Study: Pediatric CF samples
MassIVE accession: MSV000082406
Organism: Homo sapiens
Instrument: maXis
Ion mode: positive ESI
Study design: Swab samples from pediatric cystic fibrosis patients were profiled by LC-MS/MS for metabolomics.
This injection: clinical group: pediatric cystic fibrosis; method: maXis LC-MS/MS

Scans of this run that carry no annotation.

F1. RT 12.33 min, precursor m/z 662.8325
strong (>30%): 621.4175 563.3765 505.3382 467.3073 447.2948 389.2536 311.2917 310.2817 309.2799 291.2152 233.1738 215.1451 186.1259 175.1317 157.1228 117.0911 115.0760
medium (5-30%): 438.2873

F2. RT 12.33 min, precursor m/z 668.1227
strong (>30%): 668.1230 666.5660 665.5597 664.5557 621.4250 563.3791 505.3399 447.2934 233.1719
medium (5-30%): 622.4221 496.3293 438.2890 291.2154 244.1643 215.1458 175.1303 157.1231 117.0906

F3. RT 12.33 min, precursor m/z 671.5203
strong (>30%): 671.5158 668.4541 668.1226 667.7903 387.2469
medium (5-30%): 669.5381 669.1249 662.8768 602.5173 521.3132 388.2560 351.1371 309.2760 299.1290 263.1236 235.1511 188.9748 117.0976

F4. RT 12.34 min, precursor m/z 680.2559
strong (>30%): 365.1356 337.1028
medium (5-30%): 366.1390 338.1089 283.2624
weak (<5%): 207.1421

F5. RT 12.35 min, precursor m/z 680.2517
strong (>30%): 365.1339 337.1040
medium (5-30%): 677.5519 677.4932 366.1371 363.2480 339.1040 338.1046 283.2587

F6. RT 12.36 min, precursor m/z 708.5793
strong (>30%): 365.1367
medium (5-30%): 708.5765 639.4955 411.3657 366.1375 362.2491 361.2316 249.1546 183.1004 153.0916 133.1032
weak (<5%): 705.5901 705.4312 371.2486 367.1394 312.2925

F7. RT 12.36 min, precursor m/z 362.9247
strong (>30%): 164.0770 163.0752 158.9655 105.0349
medium (5-30%): 273.1720 251.1210 244.1093 243.0886 165.0814 159.1690 106.0364 91.0574 90.9765

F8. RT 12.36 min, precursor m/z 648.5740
strong (>30%): 337.1024 255.2291
medium (5-30%): 338.1066
weak (<5%): 283.2795 195.1261

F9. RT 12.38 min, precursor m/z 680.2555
strong (>30%): 365.1331 337.1041
medium (5-30%): 366.1381 338.1041 283.2706

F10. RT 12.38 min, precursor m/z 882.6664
strong (>30%): 882.6710 880.6557 311.2888 283.2607
medium (5-30%): 880.9569 880.7489 879.6570 879.6100 554.8608 521.2967 380.2448 369.2402 363.2587 357.2242 286.1591 251.2007 251.1680 209.1311

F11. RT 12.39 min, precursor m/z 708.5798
strong (>30%): 365.1331
medium (5-30%): 708.5832 639.4994 411.3579 367.1382 366.1412 361.2275 311.2990 297.1726 283.2613 267.1527
weak (<5%): 706.6308 705.5463 640.4810 401.2246 349.2604 309.2228 297.1347

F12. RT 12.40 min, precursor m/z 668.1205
strong (>30%): 668.1243 665.5653 622.4188 621.4142 563.3732 505.3339 447.2908 389.2534 380.2449 175.1319
medium (5-30%): 666.5645 467.3069 409.7692 409.2701 291.2151 233.1720 215.1466 186.1224

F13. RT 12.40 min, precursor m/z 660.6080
strong (>30%): 505.3347 447.2874 311.2917 309.2785
medium (5-30%): 622.4260 621.4164 591.5131 563.3832 389.2453 331.2077 312.3014 310.2814 291.2173 233.1722 175.1320 117.0936 115.0739 87.0438

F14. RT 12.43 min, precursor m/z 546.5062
strong (>30%): 283.2599
medium (5-30%): 525.4284 360.2084 337.1076 284.2628 283.0857 259.0389 255.2293 233.0760 227.1999 205.0807
weak (<5%): 308.0622 295.1693

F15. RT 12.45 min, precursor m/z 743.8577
strong (>30%): 741.5810 233.1740
medium (5-30%): 740.6086 737.5057 679.4581 621.4148 563.3715 505.3299 467.3212 447.2867 438.2815 409.7669 389.2528 331.2101 273.1837 175.1321 173.1213 117.0885

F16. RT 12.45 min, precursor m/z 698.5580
strong (>30%): 698.5611
medium (5-30%): 696.5836 696.5263 695.5616 695.5232 695.4294 680.6034 631.4721 561.4828 387.2531 359.2137 309.2781 280.2628 233.0787 191.1426 165.1291 151.1096 95.0925

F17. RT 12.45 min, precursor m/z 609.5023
strong (>30%): 609.5004
medium (5-30%): 607.5237 607.4813 606.9032 541.4459 416.0367 365.1354 329.2082 325.2179 309.2723 301.1826 283.1600 267.1693 255.2281 169.0977 169.0416 136.1216 112.0819

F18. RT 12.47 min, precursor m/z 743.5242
strong (>30%): 741.5864 233.1703 175.1326
medium (5-30%): 740.5956 739.5837 737.4998 617.5024 563.3752 505.3410 467.3120 447.2881 438.2804 409.2744 291.2140 273.1871 186.1238 157.1209 117.0887

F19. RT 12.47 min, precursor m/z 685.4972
strong (>30%): 683.5525 618.5092 617.5092
medium (5-30%): 682.5575 667.7933 667.6375 619.4218 599.0632 403.2472 384.3787 359.2160 343.2299 318.2990 282.2831 264.2649 261.1246 223.2091 219.1786

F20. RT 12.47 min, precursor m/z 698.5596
strong (>30%): 698.5582
medium (5-30%): 696.6025 696.2983 695.5687 695.5273 560.5014 437.7834 413.3042 411.2465 403.2401 387.2507 383.2025 372.2688 371.2567 361.2296 327.2294 309.2793 101.1146

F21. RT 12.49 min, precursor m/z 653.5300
strong (>30%): 653.5290 337.1016
medium (5-30%): 651.5450 371.2500 369.2333 338.1094 133.1020
weak (<5%): 447.2855 256.2342

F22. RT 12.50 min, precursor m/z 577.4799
strong (>30%): 577.4747 575.4999
medium (5-30%): 575.4484 409.4002 366.1152 365.1349 353.2647 337.0966 313.2332 311.2790 265.2702 265.1413 236.1333 235.1283 232.0822 228.2042 168.1466 108.0586

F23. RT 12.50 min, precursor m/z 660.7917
strong (>30%): 563.3683 505.3318 447.2902 389.2487 311.2914 310.2769 309.2769 291.2168 233.1738 175.1329 157.1237 117.0916
medium (5-30%): 621.4103 599.4374 425.3118 115.0767 108.0856 99.0788

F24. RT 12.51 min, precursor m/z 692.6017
strong (>30%): 255.2308
medium (5-30%): 692.5941 283.2632 256.2355
weak (<5%): 297.2796

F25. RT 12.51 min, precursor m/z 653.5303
strong (>30%): 653.5308 337.1027
medium (5-30%): 651.5458 369.2411 367.2215 338.1074 309.2746 283.2614 256.2323 255.2346
weak (<5%): 343.2286

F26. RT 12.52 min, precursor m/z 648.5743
strong (>30%): 337.1043 255.2300
medium (5-30%): 338.1126 283.2658 256.2340
weak (<5%): 309.2766

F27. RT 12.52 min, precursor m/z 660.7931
strong (>30%): 621.4223 563.3763 505.3338 389.2508 311.2948 309.2778 309.2295 291.2159 233.1740 175.1317 157.1214 117.0900 115.0752
medium (5-30%): 657.5025 447.2957 312.2958 310.2827 215.1452

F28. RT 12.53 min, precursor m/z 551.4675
strong (>30%): 551.4672 549.4822
medium (5-30%): 262.2560 175.1152 119.0869 99.0419 91.0530
weak (<5%): 325.1815 324.2974 315.1889 277.0698 254.2814 243.1294 226.2554 194.1223 193.1221 158.1012 101.0511

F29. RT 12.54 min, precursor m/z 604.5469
strong (>30%): 256.2332 255.2309
medium (5-30%): 602.5114 601.4763 544.4252 353.2657 319.2226 319.1898 293.1690 284.2625 283.2605 264.1621 261.1072 203.1397 187.1444 151.0816 145.0983 133.0998

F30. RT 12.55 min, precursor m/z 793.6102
strong (>30%): 793.6095
medium (5-30%): 791.6425 790.4886 447.3117 363.2583 316.2902 312.2934 311.2932 297.2809 269.2421 244.1884 181.0221 167.1075 157.1193 155.1012 125.0613 115.0720 95.0855
